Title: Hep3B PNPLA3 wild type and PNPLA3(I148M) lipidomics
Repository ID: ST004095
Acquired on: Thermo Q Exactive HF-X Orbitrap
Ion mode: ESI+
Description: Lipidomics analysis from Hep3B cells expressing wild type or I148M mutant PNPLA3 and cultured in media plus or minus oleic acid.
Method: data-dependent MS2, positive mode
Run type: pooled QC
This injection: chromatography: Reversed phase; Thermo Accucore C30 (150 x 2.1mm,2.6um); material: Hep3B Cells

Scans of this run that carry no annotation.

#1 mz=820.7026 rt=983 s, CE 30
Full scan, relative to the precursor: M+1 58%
#1 58.010:275
#2 62.087:359
#3 71.930:287
#4 129.032:282
#5 164.160:325
#6 302.794:999
#7 491.500:320

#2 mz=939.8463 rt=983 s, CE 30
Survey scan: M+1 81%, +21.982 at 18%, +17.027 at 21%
#1 82.903:75
#2 105.879:103
#3 230.201:95
#4 233.840:112
#5 280.172:82
#6 302.794:158
#7 355.298:126
#8 358.309:99
#9 384.325:999
#10 401.350:247
#11 632.382:85
#12 741.475:115
#13 782.219:90
#14 802.182:93

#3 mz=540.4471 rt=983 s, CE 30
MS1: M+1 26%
#1 78.058:300
#2 88.876:280
#3 89.060:772
#4 130.019:294
#5 133.086:999
#6 148.990:300
#7 291.013:324
#8 302.791:707
#9 456.515:346

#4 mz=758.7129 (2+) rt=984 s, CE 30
#1 152.379:115
#2 184.073:999
#3 219.076:122
#4 299.061:299
#5 302.780:286
#6 302.802:386
#7 359.027:196
#8 384.324:201
#9 386.342:292
#10 401.353:161
#11 414.371:200
#12 490.838:117
#13 707.391:209
#14 1272.516:171

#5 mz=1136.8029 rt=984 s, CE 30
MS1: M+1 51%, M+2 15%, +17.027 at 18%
#1 94.025:77
#2 264.268:343
#3 280.300:104
#4 288.229:93
#5 292.299:999
#6 302.783:273
#7 310.308:124
#8 336.709:100
#9 702.032:134
#10 786.651:93
#11 931.226:116
#12 932.400:110
#13 995.157:112
#14 1113.097:133

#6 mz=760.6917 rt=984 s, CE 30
#1 89.060:46
#2 184.073:999
#3 384.325:111
#4 401.353:43

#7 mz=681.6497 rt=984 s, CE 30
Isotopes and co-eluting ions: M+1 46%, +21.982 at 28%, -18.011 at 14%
#1 100.112:217
#2 302.798:76
#3 364.357:262
#4 381.355:43
#5 381.383:999
#6 645.626:257

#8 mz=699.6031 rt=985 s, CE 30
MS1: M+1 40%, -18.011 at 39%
#1 51.913:197
#2 105.070:308
#3 123.857:190
#4 156.912:230
#5 193.900:211
#6 203.255:210
#7 302.789:999
#8 384.325:497
#9 491.000:208

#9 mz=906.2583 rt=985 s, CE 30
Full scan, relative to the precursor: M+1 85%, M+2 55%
#1 211.989:999
#2 212.001:566
#3 239.095:245
#4 302.796:465
#5 355.070:284
#6 359.027:463
#7 496.252:228
#8 527.573:253
#9 628.831:256
#10 632.025:223
#11 643.516:240
#12 821.046:230
#13 841.687:226
#14 887.191:277

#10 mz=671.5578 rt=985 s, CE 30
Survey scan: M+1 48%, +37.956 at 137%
#1 54.965:367
#2 120.056:383
#3 157.169:399
#4 369.923:381
#5 369.950:425
#6 671.555:999

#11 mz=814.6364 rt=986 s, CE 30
#1 86.097:42
#2 184.073:999
#3 185.077:114

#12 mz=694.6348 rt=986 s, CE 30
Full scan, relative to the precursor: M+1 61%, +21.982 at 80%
#1 50.064:574
#2 129.054:564
#3 159.208:484
#4 167.129:613
#5 282.790:661
#6 302.785:999
#7 625.483:636
#8 663.661:591
